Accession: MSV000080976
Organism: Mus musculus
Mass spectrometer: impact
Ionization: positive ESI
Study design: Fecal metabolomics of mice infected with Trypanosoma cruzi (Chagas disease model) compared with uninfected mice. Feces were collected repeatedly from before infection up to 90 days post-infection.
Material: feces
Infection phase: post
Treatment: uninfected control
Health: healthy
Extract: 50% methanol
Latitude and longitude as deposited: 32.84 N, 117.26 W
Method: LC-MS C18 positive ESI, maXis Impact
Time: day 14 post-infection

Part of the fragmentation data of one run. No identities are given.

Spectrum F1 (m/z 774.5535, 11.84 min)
"mz","Abund"
"175.132","8"
"395.254","7"
"409.271","7"
"453.293","8"
"467.307","10"
"482.315","11"
"496.330","7"
"511.339","8"
"540.351","7"
"651.430","7"
"725.498","54"
"725.832","100"
"726.169","55"
"726.498","47"
"727.171","9"
"737.504","12"
"740.505","9"
"754.848","10"
"755.193","20"
"755.519","16"
"770.518","7"
"772.526","12"
"772.825","8"

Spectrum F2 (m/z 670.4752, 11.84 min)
"mz","Abund"
"175.036","2"
"226.956","2"
"655.939","4"
"656.193","6"
"656.441","3"
"666.945","61"
"667.095","2"
"667.196","100"
"667.345","4"
"667.447","100"
"667.562","2"
"667.699","66"
"667.786","3"
"667.952","25"
"668.159","3"
"668.202","10"
"668.400","2"
"668.453","5"

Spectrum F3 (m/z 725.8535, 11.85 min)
"mz","Abund"
"380.251","52"
"389.256","49"
"409.272","75"
"409.774","42"
"438.294","87"
"438.797","49"
"447.297","69"
"467.314","100"
"467.815","46"
"496.338","83"
"496.836","44"
"505.341","58"
"525.357","55"
"525.856","38"
"554.375","41"
"563.378","36"
"583.399","38"
"621.422","44"
"679.465","51"

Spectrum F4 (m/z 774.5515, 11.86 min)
"mz","Abund"
"117.095","7"
"337.211","8"
"361.228","7"
"366.236","9"
"380.252","10"
"389.254","7"
"409.775","8"
"431.290","8"
"447.305","9"
"467.313","11"
"496.339","15"
"511.345","8"
"525.356","6"
"628.437","7"
"651.443","6"
"709.498","6"
"714.486","8"
"725.502","65"
"725.842","100"
"725.979","7"
"726.173","69"
"726.509","32"
"726.840","11"
"737.512","9"
"754.865","8"
"771.868","6"
"772.533","7"
"773.020","6"

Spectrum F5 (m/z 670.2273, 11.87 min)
"mz","Abund"
"226.958","2"
"409.266","2"
"554.880","2"
"655.950","5"
"656.193","9"
"656.437","3"
"656.703","2"
"666.465","3"
"666.671","2"
"666.715","6"
"666.951","52"
"667.055","2"
"667.125","3"
"667.204","100"
"667.301","2"
"667.455","83"
"667.530","3"
"667.627","2"
"667.704","54"
"667.799","3"
"667.956","30"
"668.136","2"
"668.207","6"
"668.467","7"
"668.711","3"

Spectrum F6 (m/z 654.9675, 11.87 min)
"mz","Abund"
"216.924","76"
"351.209","72"
"438.292","91"
"447.272","95"
"547.367","92"
"593.389","77"
"652.199","100"
"652.437","71"
"652.690","86"

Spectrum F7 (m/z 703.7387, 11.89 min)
"mz","Abund"
"226.957","2"
"475.310","3"
"525.348","2"
"666.939","3"
"667.210","3"
"700.224","5"
"700.465","6"
"701.480","5"
"701.822","3"
"702.152","5"
"703.728","100"

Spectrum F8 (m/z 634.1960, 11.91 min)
"mz","Abund"
"158.968","76"
"175.135","36"
"226.956","100"
"482.826","33"
"631.437","58"
"631.484","39"

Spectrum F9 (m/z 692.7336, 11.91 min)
"mz","Abund"
"226.956","26"
"655.948","26"
"656.198","21"
"677.949","24"
"678.481","33"
"689.216","67"
"689.459","100"
"689.720","65"
"689.963","24"
"690.243","20"

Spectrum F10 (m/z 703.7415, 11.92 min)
"mz","Abund"
"226.956","48"
"540.350","53"
"692.965","51"
"700.222","100"
"700.470","67"
"700.961","52"
"701.813","49"
"702.130","48"

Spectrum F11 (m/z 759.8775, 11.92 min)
"mz","Abund"
"117.096","10"
"118.090","12"
"132.107","27"
"157.127","11"
"175.137","10"
"186.128","10"
"226.954","10"
"331.229","10"
"373.246","13"
"380.747","13"
"409.271","11"
"438.283","26"
"460.311","12"
"467.813","11"
"496.327","12"
"505.337","13"
"525.351","10"
"583.896","10"
"679.463","13"
"725.504","14"
"737.501","13"
"740.174","72"
"740.455","14"
"740.513","100"
"740.848","75"
"741.179","10"
"741.516","17"
"756.191","16"

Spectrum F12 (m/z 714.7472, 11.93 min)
"mz","Abund"
"117.098","29"
"175.138","27"
"186.127","23"
"313.202","33"
"342.225","19"
"351.227","36"
"371.245","20"
"380.249","30"
"389.254","38"
"409.268","71"
"409.774","28"
"438.293","94"
"438.795","37"
"447.298","51"
"467.311","100"
"467.815","44"
"468.318","20"
"496.335","85"
"496.837","46"
"505.341","32"
"525.357","46"
"554.379","38"
"554.881","26"
"563.381","21"
"583.396","36"
"583.893","21"
"621.425","21"
"679.464","23"

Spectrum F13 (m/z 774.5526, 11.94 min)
"mz","Abund"
"172.113","24"
"424.271","27"
"438.289","29"
"447.293","19"
"453.294","16"
"467.306","19"
"496.329","20"
"496.832","16"
"505.334","20"
"525.345","20"
"540.355","27"
"569.377","20"
"621.414","17"
"679.464","15"
"725.498","96"
"725.834","100"
"726.168","70"
"726.508","23"
"726.841","16"
"767.506","17"
"772.998","16"

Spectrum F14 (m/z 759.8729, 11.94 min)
"mz","Abund"
"99.084","15"
"101.102","13"
"132.105","31"
"273.184","14"
"380.739","14"
"389.247","17"
"402.260","24"
"409.272","17"
"409.774","14"
"438.295","16"
"438.790","15"
"460.310","16"
"467.316","20"
"525.348","23"
"547.369","15"
"714.472","13"
"725.505","26"
"737.510","21"
"739.753","13"
"740.177","62"
"740.511","100"
"740.840","40"
"756.189","17"

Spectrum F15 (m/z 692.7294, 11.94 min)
"mz","Abund"
"158.971","29"
"177.117","29"
"226.954","29"
"403.245","29"
"475.313","32"
"525.356","43"
"570.366","33"
"656.195","50"
"656.454","33"
"678.201","35"
"689.230","68"
"689.461","100"
"689.716","69"
"689.964","34"

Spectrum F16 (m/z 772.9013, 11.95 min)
"mz","Abund"
"117.094","13"
"157.108","14"
"380.245","13"
"380.759","13"
"395.257","23"
"409.271","17"
"419.265","18"
"424.279","13"
"424.772","15"
"438.283","16"
"453.288","24"
"460.808","17"
"467.315","18"
"477.297","14"
"496.331","18"
"511.348","17"
"525.363","18"
"540.355","15"
"598.408","14"
"725.501","100"
"725.838","96"
"726.168","68"
"726.498","41"
"737.506","15"
"768.514","16"
"769.017","13"
"769.528","23"
"770.186","16"

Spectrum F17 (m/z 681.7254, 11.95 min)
"mz","Abund"
"226.955","16"
"645.179","20"
"666.947","12"
"667.195","21"
"667.445","36"
"677.954","18"
"678.205","93"
"678.451","100"
"678.701","61"
"678.961","51"
"679.216","10"
"679.456","75"

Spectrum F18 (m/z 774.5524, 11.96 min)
"mz","Abund"
"175.135","14"
"366.236","13"
"380.249","19"
"409.269","12"
"424.271","16"
"431.286","14"
"438.289","14"
"447.295","13"
"453.295","19"
"467.311","20"
"482.313","16"
"482.817","16"
"496.329","20"
"511.341","14"
"511.839","14"
"518.850","16"
"525.351","13"
"540.358","14"
"621.421","13"
"679.464","14"
"709.468","15"
"725.506","84"
"725.834","100"
"726.169","55"
"726.501","24"
"737.495","17"
"759.863","15"
"773.038","16"

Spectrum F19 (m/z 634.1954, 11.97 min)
"mz","Abund"
"99.085","44"
"170.037","46"
"226.957","100"
"461.291","40"
"631.420","78"
"632.440","46"
"632.484","41"

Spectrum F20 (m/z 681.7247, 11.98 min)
"mz","Abund"
"475.315","16"
"510.835","14"
"584.387","13"
"645.682","15"
"657.438","14"
"666.448","13"
"666.950","21"
"667.189","22"
"667.447","29"
"678.201","54"
"678.455","100"
"678.708","35"
"678.950","33"
"679.199","16"
"679.454","38"

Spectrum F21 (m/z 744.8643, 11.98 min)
"mz","Abund"
"389.245","2"
"409.270","3"
"447.294","2"
"496.329","2"
"505.338","3"
"554.376","2"
"583.389","2"
"703.723","4"
"703.971","2"
"724.995","2"
"725.339","2"
"725.401","3"
"725.498","79"
"725.733","5"
"725.834","100"
"725.976","6"
"726.167","46"
"726.504","24"
"726.837","7"
"728.999","2"
"737.503","2"
"740.509","4"
"740.845","6"
"741.182","18"
"741.516","9"
"741.848","2"
"743.015","3"
"743.255","4"

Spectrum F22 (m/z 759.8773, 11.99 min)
"mz","Abund"
"99.085","25"
"117.096","41"
"118.091","25"
"175.137","34"
"215.148","29"
"313.201","31"
"373.239","32"
"380.249","40"
"402.264","59"
"409.269","69"
"431.284","77"
"438.287","40"
"460.300","36"
"467.317","30"
"489.322","33"
"496.327","35"
"518.851","27"
"525.348","29"
"554.372","25"
"583.388","25"
"607.410","25"
"621.408","29"
"665.434","30"
"740.171","70"
"740.505","100"
"740.841","30"

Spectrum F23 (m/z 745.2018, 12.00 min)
"mz","Abund"
"117.095","3"
"157.107","6"
"186.126","6"
"409.270","3"
"438.287","6"
"438.792","4"
"447.291","7"
"467.306","7"
"467.814","3"
"496.337","4"
"505.334","3"
"525.353","3"
"563.379","3"
"583.397","2"
"679.450","3"
"703.981","4"
"725.498","85"
"725.734","3"
"725.834","100"
"725.979","4"
"726.169","57"
"726.502","29"
"726.838","9"
"737.510","3"
"741.519","7"
"742.751","3"
"743.256","3"
"743.500","4"

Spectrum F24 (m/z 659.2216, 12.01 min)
"mz","Abund"
"90.981","2"
"99.083","2"
"216.930","2"
"226.953","3"
"438.291","2"
"644.931","5"
"645.186","7"
"645.437","4"
"645.680","5"
"645.944","2"
"652.529","2"
"655.571","2"
"655.941","60"
"656.041","3"
"656.191","100"
"656.282","3"
"656.351","3"
"656.442","78"
"656.613","3"
"656.693","44"
"656.943","21"
"657.193","6"
"657.366","2"
"657.437","8"

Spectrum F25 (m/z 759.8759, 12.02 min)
"mz","Abund"
"132.106","58"
"157.126","60"
"233.178","74"
"402.261","100"
"409.269","70"
"431.287","89"
"438.283","92"
"460.298","76"
"467.311","94"
"491.324","67"
"496.836","75"
"505.336","57"
"518.344","63"
"518.852","60"
"547.365","89"
"723.489","71"
"737.497","71"

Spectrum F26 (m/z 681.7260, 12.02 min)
"mz","Abund"
"374.236","29"
"395.256","22"
"432.267","22"
"439.269","29"
"446.288","25"
"449.273","23"
"453.306","27"
"482.312","25"
"496.328","29"
"497.328","27"
"504.325","27"
"519.325","22"
"540.357","32"
"562.349","25"
"665.969","23"
"666.947","26"
"667.441","35"
"677.692","23"
"678.208","60"
"678.458","67"
"678.700","55"
"679.459","100"

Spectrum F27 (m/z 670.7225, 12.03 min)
"mz","Abund"
"157.125","10"
"158.968","10"
"226.955","15"
"431.281","9"
"496.339","10"
"634.180","11"
"637.420","11"
"655.940","26"
"656.192","28"
"656.441","27"
"666.944","9"
"666.991","9"
"667.199","100"
"667.447","76"
"667.607","10"
"667.695","93"
"667.951","21"
"668.123","9"
"668.194","11"
"668.449","21"
"668.788","21"

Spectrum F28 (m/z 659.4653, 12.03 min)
"mz","Abund"
"226.953","4"
"438.287","3"
"467.306","3"
"562.368","3"
"644.932","13"
"645.184","11"
"645.432","6"
"655.553","4"
"655.939","62"
"656.191","100"
"656.296","3"
"656.342","3"
"656.440","92"
"656.545","3"
"656.690","54"
"656.805","5"
"656.870","3"
"656.944","27"
"657.026","3"
"657.189","10"
"657.445","6"
"657.938","3"

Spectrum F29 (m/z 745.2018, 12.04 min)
"mz","Abund"
"115.078","10"
"380.247","11"
"389.253","15"
"409.271","20"
"438.291","20"
"438.791","13"
"447.291","10"
"467.308","21"
"467.808","18"
"496.334","23"
"496.838","10"
"505.341","13"
"525.354","13"
"554.375","9"
"563.384","11"
"621.417","16"
"725.500","94"
"725.721","8"
"725.835","100"
"726.170","75"
"726.232","10"
"726.501","26"
"726.834","11"
"729.242","9"
"737.503","12"
"742.754","9"
"743.006","11"
"743.243","9"

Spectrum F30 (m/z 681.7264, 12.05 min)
"mz","Abund"
"158.967","16"
"176.071","16"
"226.954","33"
"388.232","14"
"461.297","15"
"483.313","15"
"519.339","22"
"642.931","15"
"644.936","13"
"645.435","21"
"666.468","19"
"670.454","15"
"676.879","13"
"677.463","20"
"678.217","29"
"678.454","41"
"678.714","20"
"679.459","100"

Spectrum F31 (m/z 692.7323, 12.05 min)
"mz","Abund"
"170.033","51"
"175.137","55"
"216.927","52"
"226.954","100"
"438.291","80"
"447.294","52"
"525.858","56"
"583.393","61"
"670.971","52"
"677.963","47"
"679.450","52"
"681.716","99"
"689.457","55"
"690.814","48"
"690.991","60"

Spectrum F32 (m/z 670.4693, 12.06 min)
"mz","Abund"
"170.034","15"
"226.957","14"
"243.943","11"
"431.275","12"
"439.282","17"
"446.797","11"
"447.281","14"
"453.299","11"
"468.309","15"
"569.388","17"
"598.893","12"
"649.441","13"
"655.945","19"
"656.196","33"
"656.445","14"
"666.710","17"
"666.959","86"
"667.199","100"
"667.339","10"
"667.453","82"
"667.593","16"
"667.699","82"
"667.796","31"
"667.947","20"
"668.136","13"
"668.188","10"
"668.462","19"

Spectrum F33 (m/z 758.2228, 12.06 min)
"mz","Abund"
"179.119","44"
"313.205","42"
"373.244","48"
"402.764","42"
"431.279","100"
"438.292","40"
"447.294","43"
"460.302","58"
"467.309","63"
"489.322","54"
"496.333","63"
"505.342","42"
"518.337","41"
"583.398","46"
"621.417","50"
"665.446","45"
"679.461","50"
"723.490","48"
"739.997","47"
"740.252","88"
"740.491","80"
"754.518","92"
"754.757","50"
"755.007","43"
"755.514","71"

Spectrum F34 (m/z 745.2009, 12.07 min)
"mz","Abund"
"186.127","16"
"380.246","23"
"389.255","13"
"409.272","17"
"438.288","37"
"438.792","12"
"447.295","20"
"467.311","29"
"467.813","14"
"496.331","26"
"496.828","16"
"505.337","16"
"525.351","18"
"525.857","14"
"563.375","12"
"583.394","12"
"621.425","12"
"679.469","13"
"725.495","100"
"725.834","76"
"726.168","48"
"726.501","28"
"737.501","18"
"738.501","12"
"741.511","13"
"743.008","20"
"743.252","17"
"743.507","17"

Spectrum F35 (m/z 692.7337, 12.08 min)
"mz","Abund"
"158.968","62"
"170.034","71"
"216.926","66"
"447.296","64"
"474.317","55"
"475.297","74"
"489.312","56"
"496.330","93"
"505.323","61"
"518.351","58"
"569.370","66"
"659.443","71"
"659.947","58"
"681.451","100"
"681.715","68"
"681.963","82"
"689.490","59"
"690.660","55"
"691.135","60"

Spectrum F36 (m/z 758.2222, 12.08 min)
"mz","Abund"
"175.136","65"
"216.924","40"
"371.245","39"
"380.250","62"
"402.762","39"
"409.268","50"
"431.281","58"
"438.289","58"
"447.294","60"
"460.303","76"
"467.313","51"
"467.810","60"
"489.318","82"
"496.324","63"
"518.346","77"
"547.364","46"
"621.420","40"
"665.442","47"
"679.464","46"
"723.487","55"
"739.993","63"
"740.244","100"
"740.505","77"
"740.748","46"
"754.509","65"
"754.761","58"
"755.180","65"

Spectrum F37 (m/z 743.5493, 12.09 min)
"mz","Abund"
"117.094","9"
"175.137","15"
"380.248","17"
"389.255","13"
"409.270","22"
"438.291","25"
"447.297","16"
"467.311","22"
"467.810","12"
"496.330","21"
"496.834","14"
"505.332","11"
"525.353","18"
"554.373","9"
"583.396","11"
"621.417","12"
"725.494","54"
"725.831","37"
"726.170","18"
"737.507","21"
"739.995","36"
"740.174","26"
"740.244","81"
"740.500","100"
"740.743","43"
"740.842","31"
"741.000","25"
"741.179","13"

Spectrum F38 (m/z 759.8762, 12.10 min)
"mz","Abund"
"380.248","63"
"409.266","97"
"438.290","97"
"460.305","75"
"489.322","67"
"496.330","75"
"518.344","86"
"525.852","68"
"576.385","60"
"740.241","82"
"740.498","100"
"744.851","85"
"745.178","59"

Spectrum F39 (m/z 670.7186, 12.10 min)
"mz","Abund"
"137.112","17"
"226.954","32"
"410.259","22"
"438.288","24"
"439.283","19"
"446.289","21"
"482.320","19"
"518.343","18"
"519.323","22"
"533.353","22"
"634.169","33"
"634.438","20"
"655.940","30"
"656.203","24"
"656.437","21"
"656.942","24"
"666.959","30"
"667.197","62"
"667.450","100"
"667.699","36"
"667.791","25"
"667.949","19"
"668.451","33"
"668.781","20"

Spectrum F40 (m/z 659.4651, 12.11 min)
"mz","Abund"
"216.926","10"
"226.950","11"
"409.272","9"
"453.308","8"
"482.318","10"
"511.340","8"
"540.354","7"
"555.377","8"
"598.915","7"
"621.423","7"
"644.931","9"
"645.182","37"
"645.432","30"
"645.687","20"
"655.935","64"
"656.058","10"
"656.189","94"
"656.439","100"
"656.688","51"
"656.942","31"
"657.194","10"
"657.368","11"
"657.440","11"
"657.928","12"

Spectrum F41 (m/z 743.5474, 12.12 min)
"mz","Abund"
"380.249","13"
"389.253","12"
"409.268","25"
"438.289","18"
"447.293","13"
"467.311","30"
"496.331","21"
"496.837","12"
"505.330","13"
"525.351","21"
"554.380","13"
"563.376","11"
"583.897","11"
"621.423","10"
"679.459","13"
"725.497","18"
"725.836","24"
"728.991","12"
"737.509","15"
"739.994","47"
"740.242","81"
"740.501","100"
"740.746","56"
"740.847","16"
"740.992","26"
"741.180","14"
"741.250","11"
"741.502","13"

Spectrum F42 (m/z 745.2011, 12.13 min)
"mz","Abund"
"117.096","47"
"186.129","41"
"380.248","57"
"389.253","54"
"409.269","72"
"409.768","41"
"438.289","100"
"438.793","48"
"447.295","66"
"467.310","97"
"496.332","73"
"496.831","39"
"505.337","49"
"525.352","63"
"554.372","67"
"563.379","42"
"583.396","40"
"621.416","47"
"679.467","43"
"725.502","98"
"725.837","97"
"726.171","69"
"729.238","46"
"737.504","45"
"743.010","38"
"743.258","44"
"743.511","38"

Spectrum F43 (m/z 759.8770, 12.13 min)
"mz","Abund"
"380.246","46"
"438.293","52"
"518.348","47"
"547.369","49"
"740.247","100"
"740.499","76"
"744.846","96"
"745.177","71"

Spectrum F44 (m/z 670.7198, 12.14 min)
"mz","Abund"
"216.926","32"
"226.954","69"
"243.944","33"
"347.210","30"
"417.264","35"
"447.275","30"
"475.310","28"
"505.339","28"
"634.179","42"
"656.189","43"
"666.966","33"
"667.203","100"
"667.459","78"
"667.690","26"
"667.951","36"
"668.112","27"
"668.205","27"
"668.465","28"
"668.782","29"
"668.946","25"
"669.138","29"

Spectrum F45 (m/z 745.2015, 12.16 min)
"mz","Abund"
"409.265","69"
"438.289","88"
"438.795","59"
"496.330","56"
"525.351","62"
"725.496","100"
"725.831","78"
"728.997","62"
"729.236","87"
"729.493","61"
"743.255","65"
"743.506","63"

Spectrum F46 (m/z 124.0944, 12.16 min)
"mz","Abund"
"62.935","11"
"64.935","4"
"79.059","10"
"83.065","31"
"97.078","3"
"105.050","8"
"106.070","13"
"107.075","14"
"110.087","3"
"120.085","6"
"121.093","23"
"121.968","2"
"122.100","65"
"124.091","100"

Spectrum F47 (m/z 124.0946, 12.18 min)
"mz","Abund"
"62.935","5"
"64.933","6"
"79.059","7"
"81.075","2"
"83.066","33"
"105.048","7"
"106.069","14"
"107.076","22"
"108.065","3"
"120.085","9"
"121.092","20"
"122.100","48"
"124.092","100"

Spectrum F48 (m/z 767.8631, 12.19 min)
"mz","Abund"
"90.982","1"
"158.969","3"
"226.955","21"
"294.943","1"
"362.928","6"
"430.917","3"
"725.833","1"
"744.466","1"
"744.678","1"
"744.846","81"
"745.182","100"
"745.426","2"
"745.516","73"
"745.849","37"
"746.185","16"
"746.520","5"
"746.848","1"
"750.993","1"
"751.253","2"
"751.505","2"
"751.750","1"
"765.185","1"
"765.268","2"
"765.523","2"

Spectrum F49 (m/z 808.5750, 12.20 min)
"mz","Abund"
"99.086","8"
"158.966","8"
"175.135","7"
"186.129","7"
"226.954","41"
"362.928","13"
"389.255","7"
"430.912","8"
"438.290","8"
"446.286","9"
"447.291","7"
"467.309","7"
"475.310","13"
"504.325","8"
"525.353","7"
"540.354","6"
"621.428","6"
"649.440","8"
"679.457","7"
"744.847","16"
"745.187","15"
"745.519","14"
"759.522","53"
"759.857","100"
"760.191","67"
"760.526","33"
"760.861","14"
"795.537","6"

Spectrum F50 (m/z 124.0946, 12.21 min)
"mz","Abund"
"81.077","5"
"83.065","28"
"105.049","5"
"107.063","14"
"107.080","7"
"120.088","6"
"121.091","8"
"122.101","29"
"124.091","100"
